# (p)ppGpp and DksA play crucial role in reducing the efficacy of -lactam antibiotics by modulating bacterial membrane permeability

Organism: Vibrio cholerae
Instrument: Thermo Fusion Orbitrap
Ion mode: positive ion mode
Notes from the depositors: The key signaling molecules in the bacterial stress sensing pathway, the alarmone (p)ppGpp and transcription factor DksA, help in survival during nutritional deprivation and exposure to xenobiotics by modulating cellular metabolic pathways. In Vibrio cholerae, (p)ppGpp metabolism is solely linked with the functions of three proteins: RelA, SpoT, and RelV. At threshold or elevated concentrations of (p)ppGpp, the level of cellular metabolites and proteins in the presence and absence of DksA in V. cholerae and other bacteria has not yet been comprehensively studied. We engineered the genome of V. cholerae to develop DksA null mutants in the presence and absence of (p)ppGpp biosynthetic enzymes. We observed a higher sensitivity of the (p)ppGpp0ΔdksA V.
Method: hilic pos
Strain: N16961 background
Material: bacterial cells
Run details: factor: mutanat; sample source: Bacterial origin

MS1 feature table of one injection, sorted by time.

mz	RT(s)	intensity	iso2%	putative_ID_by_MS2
603.4035	52	8.4e5	-
591.4033	52	1.5e5	-
371.1057	52	9.9e4	-
504.3241	54	6.1e6	5
545.3506	54	1.7e6	-
492.3240	54	1.2e6	5
532.3551	54	7.1e5	-
525.2532	54	6.8e5	5
487.2974	54	3.8e5	-
475.2973	54	3.8e5	-	C28H44O4P+
403.1107	54	2.1e5	-
417.1263	54	1.9e5	-
343.0743	54	1.8e5	-
533.3503	54	1.6e5	-
513.2532	54	1.4e5	-
389.0950	54	1.0e5	-
488.3253	54	9.6e4	-
444.2991	54	9.3e4	-
520.3552	54	8.8e4	-
336.3109	56	1.3e5	-
460.2940	56	1.3e5	10
416.2678	56	1.0e5	-
764.5438	58	4.4e6	10	PG 34:2, C40H75O10P [M+NH4]+
575.5035	58	1.1e6	6
785.4727	58	5.2e5	-
747.5167	58	3.8e5	-	C40H76O10P+
792.5750	58	1.5e5	-	PG 36:2, C42H79O10P [M+NH4]+
779.5552	58	7.4e4	-
738.5281	59	7.4e6	10	PG 32:1, C38H73O10P [M+NH4]+
736.5127	59	3.7e6	-	PG 32:2, C38H71O10P [M+NH4]+
549.4881	59	2.3e6	8	C35H65O4+
547.4722	59	1.0e6	-
759.4574	59	8.8e5	10
721.5017	59	7.7e5	10	C38H73O10P [M+H]+
710.4968	59	7.3e5	-	PG 30:1, C36H69O10P [M+NH4]+
711.4963	59	6.2e5	-
757.4418	59	4.5e5	-
719.4858	59	3.6e5	-
712.5128	59	2.8e5	-
521.4565	59	2.6e5	-
523.4723	59	1.4e5	-
708.4813	59	8.0e4	-	PG 30:2, C36H67O10P [M+NH4]+
731.4264	59	7.9e4	-	C36H69KO10P+
670.4678	61	2.8e6	11	C40H64NO7+
698.4990	61	6.9e5	-	C42H68NO7+
691.3970	61	5.7e5	-
531.2742	61	1.9e5	-
578.0393	61	1.2e5	-
866.5553	61	1.0e5	-
434.0323	61	7.3e4	-
502.3161	63	8.8e5	-	C29H44NO6+
523.2454	63	4.4e5	-
431.1786	63	2.8e5	-
315.2530	63	2.5e5	-	Dibutyl sebacate, C18H34O4 [M+H]+
583.3770	63	8.6e4	-
434.3123	64	1.7e6	3	C23H40N5O3+
408.3681	64	4.9e5	-
392.2548	64	4.6e5	-
398.2412	64	4.1e5	-
409.2808	64	3.3e5	-
364.3420	64	2.1e5	-
427.2465	64	1.5e5	-
429.2970	64	1.4e5	-
407.3015	64	1.1e5	-
662.4755	64	6.7e4	-
393.2861	66	1.3e8	3
376.2597	66	2.6e7	2	C21H34N3O3+
768.5379	66	1.8e7	11
453.1674	66	1.7e7	6
414.2155	66	5.4e6	-
789.4669	66	3.2e6	11
751.5112	66	1.8e6	11
540.4468	66	1.3e6	-
496.4205	66	1.2e6	-
584.4730	66	1.1e6	-
452.3944	66	9.5e5	-
437.1934	66	6.7e5	-
421.3172	66	6.0e5	-
468.3895	66	5.2e5	-
517.3499	66	5.0e5	-
424.3635	66	4.8e5	-
561.3763	66	4.7e5	-
605.4023	66	4.2e5	-
380.3369	66	3.4e5	-
773.4931	66	3.2e5	-
473.3237	66	3.1e5	-
391.2229	66	2.3e5	-
395.3654	66	2.2e5	-
445.2928	66	2.1e5	-
449.3488	66	2.0e5	-
489.3184	66	1.8e5	-
533.3452	66	1.5e5	-
570.4573	66	1.4e5	-
336.3107	66	1.1e5	-
417.4683	66	1.1e5	-
438.3793	66	1.1e5	-
809.5645	66	1.1e5	-
372.3473	66	1.0e5	-
446.2533	66	9.8e4	-
401.2671	66	8.9e4	-
291.1938	66	8.2e4	-
518.3110	66	7.8e4	-
319.2842	66	7.7e4	-
499.2686	66	7.6e4	-
279.1228	66	7.4e4	-
432.2382	68	1.1e8	4
415.2117	68	6.3e7	4
846.4419	68	1.7e7	15
867.3710	68	5.6e6	17
119.0856	68	1.6e6	-
281.1384	68	1.3e6	-	C15H21O5+
828.4193	68	1.3e6	14
628.4992	68	9.0e5	-	C32H70NO10+
397.2008	68	8.2e5	-	C24H29O5+
295.1176	68	7.8e5	-	C15H19O6+
672.5254	68	6.3e5	-
716.5517	68	4.9e5	-
135.0805	68	4.5e5	-	C9H11O+
512.4155	68	4.1e5	-
556.4418	68	3.7e5	-
760.5779	68	3.5e5	-
649.4287	68	3.0e5	-
600.4679	68	2.8e5	-
693.4549	68	2.2e5	-
804.6041	68	1.9e5	-
434.6352	68	1.9e5	-
429.8615	68	1.8e5	-
851.3978	68	1.8e5	-
644.4941	68	1.8e5	-
688.5203	68	1.6e5	-
387.3108	68	1.2e5	-
614.4833	68	1.1e5	-
577.3706	68	1.0e5	-
412.9740	68	1.0e5	-
344.3158	68	1.0e5	-
848.6300	68	9.6e4	-
300.2896	68	9.1e4	-
516.2953	68	9.1e4	-
732.5466	68	9.0e4	-
517.2792	68	8.3e4	-
277.1071	68	8.0e4	-
107.0856	68	7.6e4	-
445.6363	68	7.1e4	-
272.2584	70	2.9e5	-	C16H34NO2+
526.3613	70	1.7e5	-
422.3480	70	1.7e5	-
488.3007	70	1.6e5	-
502.3479	70	1.5e5	-
480.3348	70	1.4e5	-
316.2847	70	1.3e5	-
455.3454	70	1.1e5	-
244.2271	70	1.1e5	-
477.3586	70	1.1e5	-
499.3710	70	9.3e4	-
521.3844	70	7.0e4	-
473.2646	72	5.5e6	4
460.2693	72	1.6e6	4	C26H38NO6+
493.2923	72	2.5e5	-
524.3609	72	1.5e5	-
311.2581	72	1.2e5	-
568.3873	72	1.1e5	-
448.2330	72	9.7e4	-
590.4005	72	7.5e4	-
384.7722	73	6.5e5	-
485.2873	73	5.5e5	-	C22H46O9P+
467.2768	73	4.5e5	-
511.3028	73	2.8e5	-
483.2716	73	2.2e5	-	C22H43O9P [M+H]+
523.2432	73	1.7e5	-
465.2612	73	1.4e5	-
449.2662	73	1.3e5	-
313.2738	73	8.0e4	-
549.2587	73	7.9e4	-
447.2011	73	7.4e4	-
501.3532	75	1.6e5	-
406.7853	75	7.4e4	-
316.2119	77	6.7e5	-	C16H30NO5+
383.2640	77	2.2e5	-
421.2198	77	1.5e5	-
529.3846	77	1.2e5	-
499.3379	77	8.0e4	-
716.5225	79	1.4e6	8	PE 34:2, C39H74NO8P [M+H]+
726.4471	79	2.5e5	-
728.4633	79	1.2e5	-
290.2691	80	3.8e6	-	C16H36NO3+
688.4913	80	3.4e6	-
690.5075	80	1.7e6	10
485.3586	80	1.1e6	-	C26H49N2O6+
243.1830	80	7.6e5	-
399.3582	80	7.2e5	-
662.4756	80	7.1e5	-
427.3895	80	4.9e5	-
660.4598	80	3.3e5	-	PE 30:2, C35H66NO8P [M+H]+
521.3353	80	2.0e5	34
272.2586	80	1.3e5	-
704.4864	80	1.3e5	-
634.4443	80	1.2e5	-
344.3160	80	1.1e5	-
585.3745	80	9.6e4	-
664.4929	80	9.1e4	-
304.3001	82	6.8e7	3	C21H38N [M]+
274.2742	82	3.6e7	1
332.3314	82	3.4e7	3	C23H42N [M]+
302.3057	82	1.8e7	-
454.2931	82	1.0e7	3	LPE 16:0, C21H44NO7P [M+H]+
480.3087	82	7.6e6	4	LPE 18:1, C23H46NO7P [M+H]+
330.3369	82	5.9e6	-	C20H44NO2+
452.2773	82	5.0e6	-	LPE 16:1, C21H42NO7P [M+H]+
318.3005	82	5.0e6	1
346.3316	82	2.3e6	-
374.3629	82	1.8e6	-
356.3523	82	1.4e6	-
426.2616	82	6.2e5	-
492.2487	82	5.7e5	-
518.2644	82	4.5e5	-	C23H46KNO7P+
258.2792	82	4.4e5	-
360.3625	82	3.0e5	-
490.2332	82	2.7e5	-
358.3680	82	2.4e5	-
286.3104	82	2.4e5	-
482.3245	82	2.3e5	-
306.2640	82	2.1e5	-
494.3241	82	2.1e5	-
400.3787	82	2.0e5	-
256.2999	82	1.9e5	-
372.2436	82	1.7e5	-
718.5042	82	1.4e5	-
316.3210	82	1.4e5	-
362.3266	82	1.3e5	-
288.2898	82	1.3e5	-
364.2610	82	1.2e5	-
335.2540	82	1.2e5	-
284.3311	82	1.1e5	-
354.3368	82	1.1e5	-
244.2635	82	1.0e5	-
504.3481	82	9.6e4	-
476.2749	82	8.8e4	-
584.3565	82	7.6e4	-
437.3143	82	7.5e4	-
358.2279	82	7.3e4	-
476.3064	82	7.2e4	-
650.3961	82	7.1e4	-
628.3825	82	6.8e4	-
672.4097	82	6.8e4	-
246.2429	84	2.6e6	-	C14H32NO2+
230.2479	84	7.5e5	-
530.2047	84	1.4e5	-
556.2204	84	8.7e4	-
288.2534	86	9.4e4	-	C16H34NO3+
717.4674	88	2.8e5	-
737.5647	88	1.0e5	-
701.4936	88	8.4e4	-
679.5117	89	1.1e6	8	C36H67N6O6+
696.5381	89	1.1e5	-
245.1860	89	1.1e5	-
298.0969	91	2.2e5	4	5'-methylthioadenosine, C11H15N5O3S [M+H]+
792.5956	91	1.5e5	12
453.3436	91	1.2e5	-
396.8016	91	8.8e4	-
296.1355	93	9.5e5	1
112.8958	93	2.3e5	-
136.9402	95	1.3e5	-
114.8929	98	7.6e4	-
79.0214	102	2.3e5	-
754.9256	104	1.3e5	73
752.9285	104	9.7e4	-
775.8551	104	7.2e4	-
311.0987	109	5.2e5	1	C12H15N4O6+
137.0458	109	8.6e4	-
168.0655	111	9.1e4	-	C8H10NO3+
262.2377	116	9.1e4	-
218.2116	118	1.1e6	1
480.3085	121	3.2e5	4	LPE 18:1, C23H46NO7P [M+H]+
737.9904	123	1.6e5	-
454.2929	125	5.1e5	3	LPE 16:0, C21H44NO7P [M+H]+
733.9962	125	3.3e5	-
735.9933	125	2.7e5	-
452.2773	125	1.8e5	-	LPE 16:1, C21H42NO7P [M+H]+
731.9991	128	2.6e5	-
730.0021	128	1.4e5	-
332.3314	130	1.9e6	3	C23H42N [M]+
287.0441	135	2.9e5	-
716.0607	135	2.1e5	-
551.0618	135	1.8e5	-
444.0568	135	1.5e5	-
873.0751	135	1.4e5	79
550.0633	135	1.4e5	-
336.0532	137	2.4e5	-
179.0406	137	2.1e5	-
658.0667	137	8.2e4	-
713.0673	139	3.9e6	79
711.0703	139	3.3e6	-
717.0612	139	1.8e6	43
709.0732	139	1.7e6	-
338.0503	139	5.1e5	-
285.0471	139	4.7e5	-
707.0759	139	4.2e5	-
340.0474	139	4.1e5	-
283.0500	139	2.8e5	-
721.0549	139	2.4e5	-
177.0435	139	2.1e5	-
499.0570	139	1.8e5	75
446.0538	139	1.8e5	61
342.0444	139	1.7e5	-
393.0506	139	1.6e5	-
497.0600	139	1.4e5	-
607.0605	139	1.2e5	50
605.0635	139	1.1e5	-
289.0411	139	9.7e4	-
660.0637	139	8.6e4	-
181.0376	139	7.2e4	-
389.0565	139	6.9e4	-
304.3000	140	3.4e6	2	C21H38N [M]+
552.0603	140	3.2e5	-
554.0573	140	2.8e5	37
553.0588	140	2.6e5	-
391.0535	140	1.6e5	-
872.0766	140	1.0e5	-
395.0476	140	8.0e4	-
871.0780	140	7.4e4	-
274.2741	144	1.0e5	-
739.9876	144	7.8e4	-
326.1097	145	1.0e6	-
754.9257	145	8.9e4	-
152.0567	145	8.4e4	-
756.9229	145	7.4e4	-
752.9286	145	7.0e4	-
679.5116	147	6.2e5	9	C36H67N6O6+
231.1704	147	4.2e5	-	ValylIsoleucine, C11H22N2O3 [M+H]+
290.2690	147	9.4e4	-	C16H36NO3+
252.1091	147	8.3e4	-	C10H14N5O3+
696.5382	147	6.7e4	-
124.0394	149	4.8e6	-	C6H6NO2+
136.0619	149	3.5e5	-	C5H6N5+
473.2648	149	8.1e4	-
538.2436	149	6.7e4	-
272.1003	151	9.7e4	-
195.0989	151	7.5e4	-
302.2075	151	6.9e4	-
137.0459	153	6.3e6	-
364.0654	153	2.7e5	7
273.0843	153	2.0e5	-	C10H9N8O2+
182.1036	153	7.4e4	-
175.0018	154	1.9e6	8
159.0278	154	1.7e5	-
311.0402	154	1.2e5	9	C10H8KN8O2+
356.9653	154	1.1e5	48
138.0429	154	9.4e4	-
404.1426	163	1.4e5	-
331.1249	163	7.0e4	-
372.2435	167	1.2e5	-	C25H30N3+
332.2180	167	1.1e5	-	C15H30N3O5+
792.5957	167	8.4e4	12
268.1042	168	4.1e6	1
217.1547	168	8.6e4	-
269.1014	168	7.3e4	-
246.2064	168	6.8e4	-
258.2793	170	9.7e5	1
291.0490	170	2.8e5	-
112.8958	170	2.0e5	-
74.0966	170	7.4e4	-
114.8928	170	7.2e4	-
288.1918	172	1.9e5	-	C13H26N3O4+
274.2741	174	8.5e4	-	C16H36NO2+
321.1657	176	6.3e5	-	C13H25N2O7+
276.1079	177	5.8e6	1
314.0638	177	5.3e6	7
589.1644	177	1.8e6	-
573.1904	177	1.2e6	-	C22H34N2NaO14+
334.1610	177	8.3e5	-
298.0899	177	6.1e5	-	C11H17NNaO7+
551.2083	177	4.1e5	-	C22H35N2O14+
352.0196	177	3.3e5	13
186.0761	177	1.9e5	-	C8H12NO4+
336.0456	177	1.0e5	-
138.0550	177	1.0e5	-	C7H8NO2+
425.9522	177	9.3e4	-
387.1511	179	8.6e4	-
359.2289	181	2.6e5	-	C16H31N4O5+
358.2278	181	1.2e5	-
302.1964	184	7.9e6	1
220.1181	184	5.5e5	-	pantothenic acid, C9H17NO5 [M+H]+
233.1496	184	2.9e5	-
258.1700	184	1.5e5	-	C13H24NO4+
223.0938	188	2.5e5	-	C8H11N6O2+
345.2133	188	1.0e5	-
290.1711	188	1.0e5	-	C12H24N3O5+
446.2609	188	9.5e4	-	C19H36N5O7+
487.2875	188	9.0e4	-	C21H39N6O7+
230.2479	190	4.5e6	-
139.0503	190	2.8e6	-	Urocanic acid, C6H6N2O2 [M+H]+
219.1339	190	1.8e5	-
341.2911	190	1.3e5	-
402.2124	190	8.4e4	-	C19H32NO8+
344.2122	190	7.0e4	-
112.0507	191	5.6e5	-	Cytosine, C4H5N3O [M+H]+
186.2216	191	9.3e4	-
202.2166	193	4.6e5	-
288.2534	193	3.9e5	-	C16H34NO3+
174.1852	193	2.0e5	-
